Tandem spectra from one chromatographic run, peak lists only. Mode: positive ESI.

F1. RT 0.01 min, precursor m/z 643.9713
#Ion m/z | rel_int %
198.9020 | 100.00
246.9902 | 67.97
266.8427 | 72.80
407.8416 | 67.97
473.6983 | 64.06
481.7868 | 81.55
514.7369 | 73.77
529.7148 | 86.37
624.6905 | 64.06

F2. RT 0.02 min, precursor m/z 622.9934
#Ion m/z | rel_int %
287.9461 | 4.37
289.9451 | 4.93
329.9548 | 4.54
331.9518 | 10.14
351.9588 | 8.19
353.9551 | 5.94
354.9395 | 4.24
373.9612 | 4.89
393.9696 | 22.77
413.9770 | 16.03
415.9732 | 14.25
455.9862 | 23.08
457.9827 | 6.02
475.9939 | 21.08
477.9889 | 37.49
478.9886 | 5.02
540.0068 | 100.00
541.0076 | 14.06
558.0156 | 36.46
559.0198 | 4.82

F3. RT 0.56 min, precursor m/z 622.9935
#Ion m/z | rel_int %
287.9471 | 4.60
289.9415 | 6.27
331.9534 | 11.91
333.9487 | 4.83
351.9611 | 8.00
353.9568 | 5.81
393.9716 | 22.65
413.9756 | 13.16
415.9743 | 12.06
455.9871 | 16.17
457.9899 | 4.74
475.9964 | 19.81
477.9906 | 38.25
478.9918 | 4.40
540.0079 | 100.00
541.0097 | 13.39
558.0179 | 33.02

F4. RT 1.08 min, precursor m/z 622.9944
#Ion m/z | rel_int %
289.9431 | 5.29
290.9284 | 4.50
331.9525 | 11.22
351.9599 | 7.42
353.9555 | 5.82
373.9660 | 4.55
393.9687 | 21.43
395.9668 | 5.10
413.9757 | 12.72
415.9705 | 11.07
455.9859 | 18.37
457.9831 | 6.38
475.9930 | 21.75
477.9890 | 38.33
540.0059 | 100.00
541.0064 | 12.09
558.0159 | 35.17

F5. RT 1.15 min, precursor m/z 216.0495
#Ion m/z | rel_int %
98.0601 | 25.63
99.0634 | 7.43
114.0462 | 4.67
127.0865 | 62.89
128.0889 | 5.42
131.9207 | 4.06
140.0551 | 3.61
152.9475 | 3.86
153.1008 | 5.22
155.0814 | 100.00
156.0804 | 15.91
164.1210 | 3.76
166.9511 | 5.02
171.0457 | 3.41
184.9120 | 4.72
185.9321 | 4.21
197.0976 | 12.19
198.1102 | 3.86
203.9349 | 3.81
211.9129 | 3.61
214.1268 | 13.00

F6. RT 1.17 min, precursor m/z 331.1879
#Ion m/z | rel_int %
118.0858 | 92.19
119.0903 | 10.12
127.0854 | 13.83
154.0965 | 3.37
155.0599 | 3.58
155.0813 | 89.79
156.0799 | 3.20
166.1273 | 3.16
197.1041 | 15.64
198.1006 | 7.84
203.9340 | 2.99
210.9673 | 3.20
214.1304 | 100.00
215.1331 | 16.24
216.1336 | 4.00
224.8962 | 3.20
225.9832 | 4.30
234.8297 | 2.99
241.8372 | 3.54
249.8288 | 3.79
253.0895 | 3.08
254.0686 | 2.99
255.0372 | 3.20
304.0981 | 3.25
305.1380 | 3.25
305.8673 | 3.29
328.9058 | 2.87

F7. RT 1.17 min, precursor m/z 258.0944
#Ion m/z | rel_int %
96.0671 | 2.93
98.9845 | 3.61
99.0640 | 2.13
104.1072 | 12.21
108.0433 | 2.06
124.9998 | 21.34
127.0451 | 2.17
140.0681 | 100.00
140.0958 | 2.27
141.0720 | 11.06
142.0691 | 2.41
155.0818 | 6.98
166.0529 | 2.00
166.0674 | 2.66
181.0981 | 2.56
184.0723 | 18.98
199.1047 | 3.84
200.1075 | 3.07
201.1123 | 2.04

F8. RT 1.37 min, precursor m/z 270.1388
#Ion m/z | rel_int %
110.0735 | 7.38
116.0681 | 6.52
142.0686 | 4.90
144.0690 | 6.62
148.0875 | 5.00
165.1009 | 15.06
171.0760 | 4.65
183.1101 | 25.68
184.9596 | 5.46
187.0510 | 5.26
194.8647 | 4.65
208.9722 | 6.98
210.0216 | 5.26
210.1220 | 7.18
211.1082 | 100.00
212.1081 | 6.27
212.1494 | 4.35
219.2030 | 7.33
221.1056 | 5.41
226.1492 | 8.75
228.1367 | 5.76
237.1126 | 5.00
237.9850 | 5.41
239.0450 | 4.40
240.9676 | 5.21
243.0475 | 5.06
256.9776 | 4.95
268.1556 | 4.90

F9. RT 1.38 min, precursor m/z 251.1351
#Ion m/z | rel_int %
107.0605 | 11.83
110.0709 | 100.00
122.0761 | 11.98
123.0539 | 8.20
123.0778 | 9.48
132.8943 | 5.92
150.0963 | 7.06
152.0900 | 7.27
161.0846 | 7.41
166.1357 | 7.70
167.1136 | 12.19
178.1349 | 35.91
184.9618 | 6.56
190.1315 | 19.60
191.1425 | 7.06
194.1270 | 11.83
195.0851 | 7.20
195.1108 | 39.36
202.9687 | 5.92
205.1410 | 14.26
220.1253 | 9.12
223.1568 | 30.71
224.1589 | 6.98
230.9706 | 10.27
230.9926 | 8.84
233.1377 | 11.05
234.1251 | 8.70
237.1422 | 7.34

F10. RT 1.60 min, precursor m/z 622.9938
#Ion m/z | rel_int %
269.9362 | 4.57
289.9431 | 6.50
331.9542 | 9.27
351.9604 | 7.58
353.9556 | 4.80
393.9687 | 22.30
395.9667 | 5.00
413.9767 | 15.16
415.9727 | 10.97
455.9881 | 18.03
457.9836 | 5.33
475.9938 | 23.45
477.9893 | 41.73
478.9891 | 4.81
540.0054 | 100.00
541.0071 | 12.25
558.0154 | 34.09

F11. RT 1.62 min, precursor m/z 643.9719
#Ion m/z | rel_int %
270.1662 | 48.32
405.1019 | 42.70
539.9895 | 47.75
602.0258 | 100.00
615.1004 | 46.06

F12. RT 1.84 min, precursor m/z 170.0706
#Ion m/z | rel_int %
106.0640 | 13.72
124.0740 | 6.62
134.0591 | 100.00
134.9904 | 5.94
135.0595 | 26.88
140.1251 | 5.00
144.9067 | 6.02
152.0434 | 5.20
152.0694 | 21.83

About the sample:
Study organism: Colostethus panamansis
Instrument: maXis
Extract: ethyl acetate
Setting: ventral skin
Medium: R2A broth
Dataset: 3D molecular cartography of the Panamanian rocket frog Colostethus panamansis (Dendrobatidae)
